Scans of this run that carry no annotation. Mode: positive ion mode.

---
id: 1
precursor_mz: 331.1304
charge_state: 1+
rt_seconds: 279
Mz: [83.0791,175.0420,181.1490,227.0551,231.0674,275.0744,313.1516]
RelativeIntensity: [95,697,60,93,414,1000,40]

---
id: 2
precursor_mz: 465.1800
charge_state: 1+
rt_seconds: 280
Mz: [331.1490,387.2165,409.1261,433.1917,433.8528,447.3277]
RelativeIntensity: [44,670,515,1000,40,47]

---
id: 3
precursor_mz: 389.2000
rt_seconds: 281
Mz: [175.0161,331.1306,332.1345,333.1364,389.1983]
RelativeIntensity: [33,33,282,1000,365]

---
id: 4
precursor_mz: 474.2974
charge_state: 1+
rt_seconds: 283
Mz: [109.0797,111.1421,123.0920,153.0012,169.2213,195.1441,255.2843,266.9249,387.2418,397.2511,399.3144,423.3104,429.4411,439.3575,455.4536,456.4722,457.2953,465.7822]
RelativeIntensity: [32,33,59,40,49,32,64,40,349,76,50,55,34,282,72,201,1000,50]

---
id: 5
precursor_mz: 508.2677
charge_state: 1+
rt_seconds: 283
Mz: [122.0384,123.1515,157.1037,377.3964,378.2051,447.3912,448.4213,449.3116,473.3854,489.3405,490.3500,491.3221]
RelativeIntensity: [1000,38,39,34,45,36,40,36,44,62,210,138]

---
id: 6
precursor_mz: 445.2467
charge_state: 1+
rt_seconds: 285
Mz: [200.2482,239.1744,255.1059,289.2346,313.2887,317.9289,340.9659,347.3029,348.2722,387.1404,393.3590,397.0876,399.4203,409.3990,427.3310,428.3975,429.2071,436.6973]
RelativeIntensity: [84,68,54,59,62,174,85,80,94,112,75,124,132,249,1000,237,241,277]

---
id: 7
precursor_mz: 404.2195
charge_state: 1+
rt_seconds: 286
Mz: [99.1201,113.1542,115.0613,141.1089,157.1915,165.1770,169.0988,242.9632,327.2819,329.1880,330.2724,341.2827,344.2922,351.1868,353.2039,369.2247,386.2610,387.2161]
RelativeIntensity: [39,45,30,34,32,38,33,38,70,37,72,60,39,30,31,143,157,1000]

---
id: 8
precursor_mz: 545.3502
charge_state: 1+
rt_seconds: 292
Mz: [343.0081,355.2270,357.2524,399.3741,415.2333,457.3240,468.3418,471.3006,485.2625,487.4028,499.4849,501.3323,509.3474,510.3576,513.3294,526.3690,527.3406,528.2968]
RelativeIntensity: [100,165,107,97,233,136,131,112,192,185,103,198,156,282,132,128,1000,638]

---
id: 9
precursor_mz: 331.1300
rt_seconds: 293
Mz: [123.1445,175.0110,203.0819,227.1736,231.0977,253.1356,255.1046,257.2012,271.2322,273.2582,275.0891,285.1903,289.0853,295.2280,296.1929,303.1960,313.2388,314.1738]
RelativeIntensity: [89,313,72,60,206,202,82,71,194,136,344,117,95,139,73,118,1000,301]

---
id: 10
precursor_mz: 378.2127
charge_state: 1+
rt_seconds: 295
Mz: [97.1232,99.0427,101.0547,111.1507,113.0665,115.1406,123.0808,131.1224,141.1711,142.1269,157.0913,171.1933,248.1500,318.1976,343.1955,359.1910,360.2574,361.1597]
RelativeIntensity: [333,457,259,275,354,512,266,105,287,163,353,109,304,151,240,190,725,1000]

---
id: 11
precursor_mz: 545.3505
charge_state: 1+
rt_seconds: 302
Mz: [357.3144,371.3826,415.2596,427.2614,455.5224,457.3402,468.4713,469.4816,485.2449,487.3627,501.2931,509.4237,510.4045,513.3690,526.5339,527.3530,528.3574,536.1729]
RelativeIntensity: [134,141,317,166,330,192,171,141,250,221,237,184,528,223,162,1000,872,174]

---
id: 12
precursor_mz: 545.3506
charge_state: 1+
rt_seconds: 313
Mz: [255.0922,267.2256,322.2450,355.2908,415.1658,431.3354,457.2137,469.3469,471.3538,485.0918,487.2084,489.0321,509.4389,510.3582,527.3411,528.3583,536.2415,537.0613]
RelativeIntensity: [93,123,102,110,141,109,97,145,144,128,156,195,161,90,519,391,1000,151]

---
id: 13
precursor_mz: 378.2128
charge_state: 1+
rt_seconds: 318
Mz: [97.0732,99.0645,101.1207,109.1218,115.0001,123.1100,139.1520,141.1219,155.0688,157.1798,248.2376,318.3461,321.2478,322.2406,334.3397,343.2039,360.3503,361.2676]
RelativeIntensity: [550,515,281,144,464,321,121,188,140,439,397,136,123,192,127,196,1000,791]

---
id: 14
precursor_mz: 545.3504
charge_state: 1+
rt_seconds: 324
Mz: [221.8680,227.0934,245.1146,283.2172,307.2528,355.2812,396.9334,399.2282,418.3358,433.1874,473.3684,485.2579,501.3345,510.2784,517.5173,527.4781,528.3579,537.1051]
RelativeIntensity: [213,213,229,393,239,220,184,194,293,258,223,295,227,177,237,1000,839,957]

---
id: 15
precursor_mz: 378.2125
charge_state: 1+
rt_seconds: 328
Mz: [85.0191,99.0751,111.1466,113.1549,115.1519,141.1571,142.1545,155.1425,157.1330,159.1651,248.1825,262.2726,318.2057,321.2182,322.0984,343.2144,360.2908,361.2810]
RelativeIntensity: [144,614,317,495,376,242,146,164,473,143,268,197,183,256,337,254,1000,959]

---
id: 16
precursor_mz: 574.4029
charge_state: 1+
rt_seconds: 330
Mz: [123.0109,169.0615,321.8833,329.3143,344.3699,456.0014,497.2516,499.2330,513.7485,521.3361,527.1095,528.2039,539.1680,555.3628,556.4762,557.3855,565.2000,565.9775]
RelativeIntensity: [45,51,42,47,54,39,92,35,49,65,80,38,405,95,364,1000,647,120]

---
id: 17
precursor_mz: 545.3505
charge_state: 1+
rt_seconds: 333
Mz: [255.1959,272.3117,273.2695,274.2765,289.2695,341.1135,357.1700,371.4106,380.0779,401.3594,433.1928,445.1720,457.2182,485.4180,509.5370,510.3214,527.3734,528.3002]
RelativeIntensity: [83,896,1000,287,47,57,69,89,48,48,49,136,58,44,70,107,184,304]

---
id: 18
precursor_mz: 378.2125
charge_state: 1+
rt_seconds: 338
Mz: [99.0511,101.1191,111.1195,113.1266,115.0768,123.0038,141.0713,157.0661,248.2409,318.2071,321.2250,322.2405,342.3983,343.2707,359.3948,360.2700,361.2355,378.2166]
RelativeIntensity: [449,177,159,251,264,142,167,326,200,105,129,219,106,134,148,628,581,1000]

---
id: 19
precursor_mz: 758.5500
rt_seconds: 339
Mz: [272.2469,758.5449]
RelativeIntensity: [1000,436]

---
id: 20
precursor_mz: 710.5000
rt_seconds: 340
Mz: [121.0649,131.0705,133.0861,134.0894,147.0805,165.0913,166.0946,175.0967,177.1123,178.1158,233.1903,234.1938,259.2061,277.2166,278.2198,279.2226,322.2464,692.4677]
RelativeIntensity: [116,113,1000,240,91,182,81,77,303,106,261,200,73,502,446,87,81,88]

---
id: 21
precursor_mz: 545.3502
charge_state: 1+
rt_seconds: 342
Mz: [184.1228,272.2346,273.3385,326.3674,345.2384,355.2821,370.3621,399.3117,439.8558,441.3501,444.4419,457.0524,485.0787,487.4911,507.3808,510.4038,527.5120,528.3264]
RelativeIntensity: [63,749,1000,81,116,137,82,152,74,69,110,83,90,67,71,190,322,113]

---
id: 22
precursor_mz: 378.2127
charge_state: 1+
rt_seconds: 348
Mz: [97.0546,99.0790,101.1337,113.0722,115.0344,123.0751,141.0840,142.1227,157.0539,231.0884,248.1145,262.2383,318.1845,321.2298,322.2156,343.1317,360.2800,361.1421]
RelativeIntensity: [488,684,279,361,335,361,238,152,525,176,487,181,220,249,430,238,1000,975]

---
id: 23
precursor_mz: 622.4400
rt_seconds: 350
Mz: [90.0629,121.0648,133.0861,134.0893,165.0908,166.0954,177.1123,178.1160,209.1176,233.1904,234.1929,235.1980,277.2166,278.2198,279.2226,493.2872,605.4175,622.4473]
RelativeIntensity: [104,140,1000,303,182,145,203,161,84,193,135,105,387,486,356,98,180,129]

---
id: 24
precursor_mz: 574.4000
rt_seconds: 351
Mz: [169.1424,177.1356,277.1910,321.3947,327.3372,427.3400,444.3359,485.4988,487.3961,497.3628,514.2796,516.4319,521.4665,539.2703,555.6500,556.5602,557.4578,565.6596]
RelativeIntensity: [48,45,75,51,47,46,62,43,66,96,46,46,62,351,141,1000,900,47]

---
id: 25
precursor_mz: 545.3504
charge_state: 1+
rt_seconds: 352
Mz: [267.1305,273.7964,294.1736,309.1680,313.2756,328.2763,341.2078,395.4263,413.3746,441.3210,487.2617,499.5847,501.2221,509.3899,510.3773,526.4297,527.4037,528.4351]
RelativeIntensity: [157,313,172,202,124,205,153,173,469,198,447,180,228,160,314,403,1000,157]

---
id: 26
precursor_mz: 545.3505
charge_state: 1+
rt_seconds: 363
Mz: [123.0466,184.0902,185.0481,186.2012,253.0693,267.2924,301.2084,328.2196,333.3671,341.2288,413.2374,441.1848,457.4528,525.4611,526.3781,527.4316,528.3851,545.3551]
RelativeIntensity: [59,113,136,69,53,62,63,55,57,98,66,56,70,65,1000,519,172,848]

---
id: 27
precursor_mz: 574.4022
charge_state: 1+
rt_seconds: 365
Mz: [179.2312,213.0353,255.2030,335.3402,444.3931,481.1882,487.2957,497.4924,507.5957,514.4094,517.6748,538.2726,539.4892,555.7108,556.5837,557.3699,558.0267,565.2743]
RelativeIntensity: [79,96,108,78,120,622,270,219,226,96,92,89,596,202,653,1000,118,247]

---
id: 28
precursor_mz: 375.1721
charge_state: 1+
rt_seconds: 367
Mz: [263.0473,319.1100,375.1728]
RelativeIntensity: [674,1000,417]

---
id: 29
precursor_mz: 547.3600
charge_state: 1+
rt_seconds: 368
Mz: [333.2412,359.2616,381.3039,403.4240,417.1616,452.4274,459.3114,461.2993,467.3554,485.4880,487.3202,488.2283,489.2013,503.4045,511.6999,529.2837,530.4062,538.5320]
RelativeIntensity: [148,165,136,116,210,300,421,140,163,115,986,283,160,197,120,1000,954,280]

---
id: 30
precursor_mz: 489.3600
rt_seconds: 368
Mz: [432.3106,433.2659,471.4876,472.3549]
RelativeIntensity: [69,216,144,1000]

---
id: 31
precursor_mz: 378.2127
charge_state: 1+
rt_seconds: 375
Mz: [97.0725,99.1027,111.1048,113.1149,115.0414,123.1230,137.1248,141.1769,142.1851,155.1311,157.0609,248.1795,290.2327,318.2426,342.3288,359.3378,360.3256,361.2093]
RelativeIntensity: [315,474,202,309,380,233,137,176,110,113,386,323,124,195,179,190,1000,651]

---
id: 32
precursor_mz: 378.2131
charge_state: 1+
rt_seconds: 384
Mz: [97.1228,99.0364,101.0342,111.0594,113.0837,115.0460,123.1004,141.0817,142.1104,157.1025,195.0485,248.2921,288.9686,318.1854,343.2552,359.4237,360.2464,361.2455]
RelativeIntensity: [310,612,162,243,286,429,229,202,117,441,110,332,97,103,165,231,1000,729]

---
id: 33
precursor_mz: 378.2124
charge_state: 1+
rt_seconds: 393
Mz: [97.1362,99.0629,101.1048,113.1124,115.0356,122.9843,137.1425,141.0510,157.0467,171.1185,248.1996,318.1714,334.0751,342.3865,343.2456,359.4165,360.3020,361.2212]
RelativeIntensity: [281,559,211,257,361,308,163,282,390,119,289,311,112,213,121,157,1000,954]

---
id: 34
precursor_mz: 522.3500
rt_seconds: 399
Mz: [104.1068,184.0735,185.0772,186.0779,504.3357,522.3503]
RelativeIntensity: [30,1000,348,288,48,64]

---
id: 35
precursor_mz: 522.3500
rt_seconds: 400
Mz: [184.1131,185.0859,186.0761,502.4761,503.4762,504.4075,505.0125]
RelativeIntensity: [845,344,220,40,292,1000,32]

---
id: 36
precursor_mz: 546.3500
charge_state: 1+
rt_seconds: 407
Mz: [104.1069,105.1103,184.0736,185.0772,186.0780,528.3367,546.3467]
RelativeIntensity: [381,122,1000,352,244,80,172]

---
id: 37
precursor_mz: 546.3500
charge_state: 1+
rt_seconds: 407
Mz: [184.1028,185.0730,186.1021,526.4421,527.4758,528.4296,529.4150]
RelativeIntensity: [314,110,37,37,1000,992,433]

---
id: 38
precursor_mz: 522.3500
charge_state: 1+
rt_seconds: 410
Mz: [184.0658,185.0673,186.0923,502.4350,503.4219,504.3873]
RelativeIntensity: [295,105,64,43,623,1000]

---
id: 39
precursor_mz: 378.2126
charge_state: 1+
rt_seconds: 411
Mz: [97.0370,99.0655,101.0785,111.0076,113.0508,115.0667,123.1259,141.0744,142.1766,157.0570,231.1227,248.2308,290.2971,318.2869,341.9586,343.1613,360.3005,361.2985]
RelativeIntensity: [228,536,267,191,241,305,295,114,121,321,106,315,110,198,109,142,1000,864]

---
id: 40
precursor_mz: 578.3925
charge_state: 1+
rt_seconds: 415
Mz: [519.2834,520.3568,543.3496,560.4282,561.4495,569.6340]
RelativeIntensity: [38,1000,39,65,89,37]

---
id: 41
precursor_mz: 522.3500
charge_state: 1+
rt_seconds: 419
Mz: [184.0773,185.0846,186.1057,502.4513,503.4683,504.3754]
RelativeIntensity: [183,76,46,37,212,1000]

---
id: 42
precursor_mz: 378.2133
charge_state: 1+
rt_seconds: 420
Mz: [95.0700,99.0939,101.0721,111.0834,113.0622,115.0356,123.0318,137.0865,141.0242,157.0626,248.0917,315.2297,318.2672,320.1289,343.2321,359.4356,360.2930,361.2718]
RelativeIntensity: [183,560,311,190,258,316,269,161,368,406,276,143,164,120,180,247,1000,751]

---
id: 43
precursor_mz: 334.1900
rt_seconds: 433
Mz: [97.0910,99.0109,109.1465,113.1222,114.9171,157.1771,167.1649,169.0753,171.2235,204.2514,215.1542,257.2514,274.2506,276.1478,298.3404,299.2808,316.2092,317.2678]
RelativeIntensity: [256,195,202,251,242,143,191,249,285,123,322,122,130,108,115,171,1000,893]

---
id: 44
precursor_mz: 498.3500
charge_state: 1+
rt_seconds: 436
Mz: [104.1071,184.0737,185.0773,186.0780,480.3356,498.3493]
RelativeIntensity: [55,1000,402,296,33,31]

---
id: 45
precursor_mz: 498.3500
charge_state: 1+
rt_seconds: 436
Mz: [184.0507,185.0626,186.0589,478.4207,479.3976,480.3712]
RelativeIntensity: [1000,360,195,50,915,870]

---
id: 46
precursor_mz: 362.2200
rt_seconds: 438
Mz: [95.1070,97.0984,99.0810,101.1397,111.0315,113.0431,115.1424,123.1121,157.0578,243.2260,260.1847,302.2996,305.0877,306.1409,327.1979,343.1493,344.2707,345.1459]
RelativeIntensity: [67,108,203,98,71,140,55,56,111,56,69,64,113,300,125,81,422,1000]

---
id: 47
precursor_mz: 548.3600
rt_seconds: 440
Mz: [104.1070,105.1102,184.0736,185.0775,186.0779,530.3525,548.3607]
RelativeIntensity: [392,131,1000,302,211,128,495]

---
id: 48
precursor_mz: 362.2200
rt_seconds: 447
Mz: [97.0542,99.0226,101.0926,113.1236,115.1241,123.1387,141.1318,157.1550,181.1892,243.1727,260.1873,273.7852,302.2343,326.2677,327.3159,343.3104,344.3039,345.1937]
RelativeIntensity: [123,134,135,158,69,100,60,165,66,53,49,42,92,77,98,106,430,1000]

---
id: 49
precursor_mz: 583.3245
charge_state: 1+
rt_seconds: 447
Mz: [104.1069,123.0417,137.0577,155.0109,181.0840,184.0736,185.0774,186.0775,195.1004,198.0894,209.0787,223.0938,237.1089,251.1236,267.1212,281.1355,283.2637,339.1459]
RelativeIntensity: [120,354,111,113,106,1000,302,207,112,238,199,94,101,98,105,115,95,96]

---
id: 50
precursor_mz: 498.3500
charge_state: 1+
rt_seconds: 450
Mz: [104.1070,105.1102,184.0737,185.0773,186.0780,479.3337,480.3362,498.3468]
RelativeIntensity: [373,104,1000,338,162,53,67,153]

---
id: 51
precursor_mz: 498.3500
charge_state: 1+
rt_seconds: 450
Mz: [184.1620,185.0923,479.3948,480.2003]
RelativeIntensity: [290,99,1000,258]

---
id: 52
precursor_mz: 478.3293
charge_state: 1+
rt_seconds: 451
Mz: [419.5591]
RelativeIntensity: [1000]

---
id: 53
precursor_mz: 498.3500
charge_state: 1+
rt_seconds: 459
Mz: [104.1069,105.1102,184.0736,185.0772,186.0779,480.3354,498.3464]
RelativeIntensity: [444,143,1000,373,261,114,253]

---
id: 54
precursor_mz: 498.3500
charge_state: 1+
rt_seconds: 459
Mz: [104.1213,105.1285,184.0851,185.0970,186.0962,478.7074,479.4389,480.4037]
RelativeIntensity: [100,44,326,120,49,64,1000,761]

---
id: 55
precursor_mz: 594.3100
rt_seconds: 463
Mz: [184.1519,431.2155,463.3526,464.4840,475.3698,478.2832,480.2642,531.6875,534.2671,535.3343,536.3657,559.4401,575.5390,576.4891,577.3214,586.0701]
RelativeIntensity: [91,34,33,34,87,95,31,31,1000,741,46,60,153,255,173,31]

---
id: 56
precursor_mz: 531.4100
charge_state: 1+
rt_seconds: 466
Mz: [104.1070,105.1103,184.0738,185.0774,186.0782,512.3926,513.3961,531.4064]
RelativeIntensity: [410,134,1000,372,225,36,111,199]

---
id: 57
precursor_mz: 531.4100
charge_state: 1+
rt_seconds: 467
Mz: [184.0994,185.0819,186.0732,511.5067,512.4944,513.4782]
RelativeIntensity: [293,107,40,39,1000,832]

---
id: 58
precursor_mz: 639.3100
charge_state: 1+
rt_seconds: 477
Mz: [337.0240,338.0281,393.0869,394.0906,395.0927,526.1851,527.1876,582.2474,583.2504,639.3130]
RelativeIntensity: [37,32,51,83,66,166,317,294,1000,159]

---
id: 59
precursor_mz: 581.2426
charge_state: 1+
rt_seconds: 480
Mz: [525.3590,526.1754]
RelativeIntensity: [1000,503]

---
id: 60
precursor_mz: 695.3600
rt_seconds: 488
Mz: [184.1388,309.1722,393.3466,451.2667,465.2013,507.2669,509.4080,549.4337,565.3347,607.5079,621.4104,635.4460,637.4205,649.4997,660.5656,676.9376,677.7483,678.5797]
RelativeIntensity: [391,245,221,483,237,267,244,260,817,360,305,667,769,215,208,585,1000,435]

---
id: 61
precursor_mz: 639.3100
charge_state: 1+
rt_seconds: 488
Mz: [283.2630,337.0255,338.0269,393.0872,394.0905,395.0927,471.1229,526.1848,527.1876,582.2465,583.2501,639.3097]
RelativeIntensity: [33,35,37,67,104,80,32,160,329,212,1000,139]

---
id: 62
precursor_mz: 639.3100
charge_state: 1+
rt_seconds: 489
Mz: [527.3364,581.4882,582.3863,583.3323,621.4787]
RelativeIntensity: [31,35,237,1000,46]

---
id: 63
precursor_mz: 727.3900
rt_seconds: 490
Mz: [369.1833,557.2060,613.2700,669.3319,670.3361,727.3860]
RelativeIntensity: [78,34,347,1000,94,423]

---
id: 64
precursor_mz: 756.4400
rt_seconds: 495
Mz: [133.0863,177.1112,184.0735,369.1836,557.2031,613.2702,669.3331,670.3372,756.4362]
RelativeIntensity: [87,35,82,100,58,401,1000,60,230]

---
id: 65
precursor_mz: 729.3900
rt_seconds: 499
Mz: [599.3535,669.4021,670.4368,671.4229,711.1227,711.7753]
RelativeIntensity: [53,122,548,1000,46,42]

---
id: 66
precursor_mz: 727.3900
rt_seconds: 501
Mz: [123.0425,147.8125,195.1008,290.8366,364.3111,369.1820,375.0839,383.0605,465.4737,506.3897,538.9474,557.2043,568.0822,605.4623,613.2686,654.6471,669.3312,727.3857]
RelativeIntensity: [41,35,51,35,34,112,45,40,37,34,34,68,35,43,384,34,1000,236]

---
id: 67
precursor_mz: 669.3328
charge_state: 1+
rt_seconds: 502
Mz: [181.0263,189.0311,227.0471,245.0941,283.1099,313.1204,339.1725,369.1830,383.1995,501.1450,557.2075,613.2700,669.3321]
RelativeIntensity: [207,39,35,76,125,318,31,1000,32,38,535,804,326]

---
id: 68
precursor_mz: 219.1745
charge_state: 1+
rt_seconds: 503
Mz: [99.0936,109.1431,111.1184,145.1588,159.0670,161.1110,163.2137,173.2122,177.2291,178.0540,191.2389,201.1818,202.1792]
RelativeIntensity: [52,64,112,30,782,478,208,304,586,110,341,1000,68]

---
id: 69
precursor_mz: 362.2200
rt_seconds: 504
Mz: [97.0800,99.1292,111.1392,115.1230,132.1221,141.1336,157.0704,181.1648,232.2447,285.2077,302.3183,303.3677,326.3657,327.2560,334.2977,343.6883,344.3730,345.1880]
RelativeIntensity: [136,158,100,75,48,49,139,61,68,50,53,188,48,76,51,80,364,1000]

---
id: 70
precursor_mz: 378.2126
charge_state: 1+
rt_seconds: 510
Mz: [95.1205,97.0953,99.0809,115.1005,123.0971,125.1297,141.1527,155.0833,157.1498,195.1765,248.2476,318.2513,319.2612,320.3938,342.3842,343.3293,360.3610,361.2737]
RelativeIntensity: [44,107,172,97,86,40,49,45,155,121,91,140,1000,62,37,75,331,288]

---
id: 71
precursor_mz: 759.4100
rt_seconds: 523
Mz: [123.0421,133.0865,137.0572,181.0845,184.0738,185.0782,195.0994,281.0526,282.0532,283.2637,284.2669,299.0628,341.0212,359.0298,401.2091,416.0371,701.3580,759.4023]
RelativeIntensity: [97,108,64,62,1000,97,67,103,63,353,123,104,88,64,764,86,351,253]

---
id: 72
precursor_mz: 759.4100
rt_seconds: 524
Mz: [184.1386,281.1572,282.1135,283.2400,429.2497,430.0707,499.3289,503.1287,504.2071,629.4020,661.3118,699.3304,700.5222,701.4343,723.5311,724.5516,741.4871,742.4490]
RelativeIntensity: [43,49,38,48,37,37,35,42,66,81,36,97,73,1000,46,38,229,119]

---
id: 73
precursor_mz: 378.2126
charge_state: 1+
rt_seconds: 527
Mz: [99.1261,101.1313,111.1497,113.0858,115.0572,123.0985,141.1349,142.1519,157.0923,195.0540,248.2007,318.2680,342.4024,343.3091,359.3513,360.3272,361.2664,369.3824]
RelativeIntensity: [437,217,197,249,468,345,234,142,567,158,277,322,130,294,225,992,1000,152]

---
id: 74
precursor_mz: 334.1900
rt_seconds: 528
Mz: [97.1125,101.1120,113.1252,123.1078,131.1146,141.1598,149.1627,153.0873,157.1580,169.1816,171.1125,204.1982,215.2441,274.2279,298.2987,299.1748,316.2679,317.1920]
RelativeIntensity: [250,229,185,91,87,75,110,72,153,197,231,73,155,100,79,180,549,1000]

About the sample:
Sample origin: Homo sapiens
Mass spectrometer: LTQ Velos ETD
Method: LC-MS/MS lipidomics, positive mode
Material: blood plasma
Title: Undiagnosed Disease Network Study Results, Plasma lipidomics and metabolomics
